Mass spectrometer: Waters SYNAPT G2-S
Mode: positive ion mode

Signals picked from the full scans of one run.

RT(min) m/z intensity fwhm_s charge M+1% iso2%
6.54 181.086 5.1e3 21 - - -
6.54 351.213 4.4e3 17 - - -
6.54 147.081 3.7e3 42 - - -
6.54 305.173 3.5e3 22 - - -
6.54 145.101 3.4e3 67 - - -
6.60 336.216 4.6e4 21 - - -
6.60 344.242 4.4e4 21 - - -
6.60 367.135 4.4e4 17 1 17 -
6.60 413.177 4.1e4 17 1 20 -
6.60 287.200 2.3e4 17 - - -
6.60 400.268 1.5e4 21 - - -
6.60 549.264 1.4e4 24 - - -
6.60 435.197 1.2e4 17 - - -
6.60 453.207 1.1e4 21 1 26 -
6.60 237.147 8.8e3 17 - - -
6.60 237.185 8.6e3 33 - - -
6.60 547.249 7.8e3 21 - - -
6.60 509.273 6.2e3 29 - - -
6.60 201.164 5.6e3 17 - - -
6.60 437.177 5.4e3 25 1 26 -
6.60 427.193 5.1e3 29 - - -
6.60 389.119 4.7e3 21 - - -
6.60 219.174 4.4e3 21 - - -
6.60 249.109 4.2e3 17 - - -
6.60 411.235 3.7e3 29 - - -
6.60 251.180 3.7e3 33 - - -
6.60 349.198 3.3e3 42 - - -
6.60 481.202 3.3e3 25 - - -
6.60 179.143 3.3e3 17 - - -
6.68 302.232 2.5e5 12 - - -
6.68 153.128 2.5e4 16 - - -
6.68 465.246 1.8e4 25 1 26 -
6.68 135.117 1.6e4 16 - - -
6.68 330.226 1.5e4 17 - - -
6.68 314.175 3.8e3 34 - - -
6.68 135.081 3.8e3 36 - - -
6.74 451.192 5.2e4 17 1 23 -
6.74 439.192 1.0e4 29 1 21 -
6.74 275.127 7.5e3 24 - - -
6.74 275.162 6.5e3 21 - - -
6.74 233.116 5.5e3 21 - - -
6.74 235.169 5.4e3 38 - - -
6.74 147.117 4.6e3 58 - - -
6.74 215.106 3.9e3 21 - - -
6.80 314.232 1.5e6 16 1 16 -
6.80 338.232 3.0e5 12 1 18 -
6.80 356.242 1.8e5 12 1 18 -
6.80 204.086 7.9e4 16 - - -
6.80 138.055 7.2e4 16 - - -
6.80 255.159 4.2e4 16 - - -
6.80 295.151 2.7e4 16 - - -
6.80 279.158 1.0e4 16 - - -
6.80 213.090 8.3e3 12 - - -
6.80 437.213 7.1e3 16 - - -
6.80 207.174 4.9e3 12 - - -
6.80 326.231 4.7e3 16 - - -
6.88 561.340 1.9e4 21 - - -
6.88 391.135 1.7e4 17 - - -
6.88 355.262 1.3e4 21 1 29 -
6.88 371.257 1.2e4 29 - - -
6.88 589.296 7.4e3 13 - - -
6.88 213.146 4.5e3 32 - - -
6.88 114.066 3.3e3 29 - - -
6.94 358.258 1.2e6 17 1 18 -
6.94 229.125 6.7e4 29 - - -
6.94 357.278 3.4e4 17 1 32 -
6.94 237.148 3.4e4 17 - - -
6.94 169.104 2.3e4 29 - - -
6.94 591.313 2.1e4 21 1 32 -
6.94 485.234 1.1e4 22 1 22 -
6.94 161.133 1.0e4 17 - - -
6.94 321.166 7.7e3 22 - - -
6.94 179.143 6.4e3 12 - - -
6.94 319.189 6.4e3 25 - - -
6.94 137.133 4.9e3 25 - - -
6.94 301.181 3.7e3 50 - - -
6.94 195.138 3.2e3 21 - - -
7.02 171.081 7.0e4 25 - - -
7.02 317.250 1.7e4 17 - - -
7.02 414.299 1.3e4 34 1 23 -
7.02 415.192 1.2e4 25 - - -
7.02 318.209 9.2e3 20 - - -
7.02 405.262 5.0e3 32 - - -
7.02 455.224 5.0e3 17 - - -
7.08 328.248 6.9e5 17 1 17 -
7.08 441.208 6.8e4 17 1 22 -
7.08 369.151 3.7e4 17 - - -
7.08 251.127 1.7e4 17 - - -
7.08 489.244 1.6e4 16 - - -
7.08 476.230 1.2e4 13 - - -
7.08 393.151 8.9e3 20 - - -
7.08 189.164 7.7e3 17 - - -
7.08 435.198 7.6e3 25 - - -
7.08 265.178 7.5e3 17 - - -
7.08 207.174 6.9e3 17 - - -
7.08 261.109 6.6e3 24 - - -
7.08 457.181 6.5e3 17 - - -
7.08 223.132 6.3e3 29 - - -
7.08 301.155 4.0e3 25 - - -
7.08 479.223 4.0e3 17 - - -
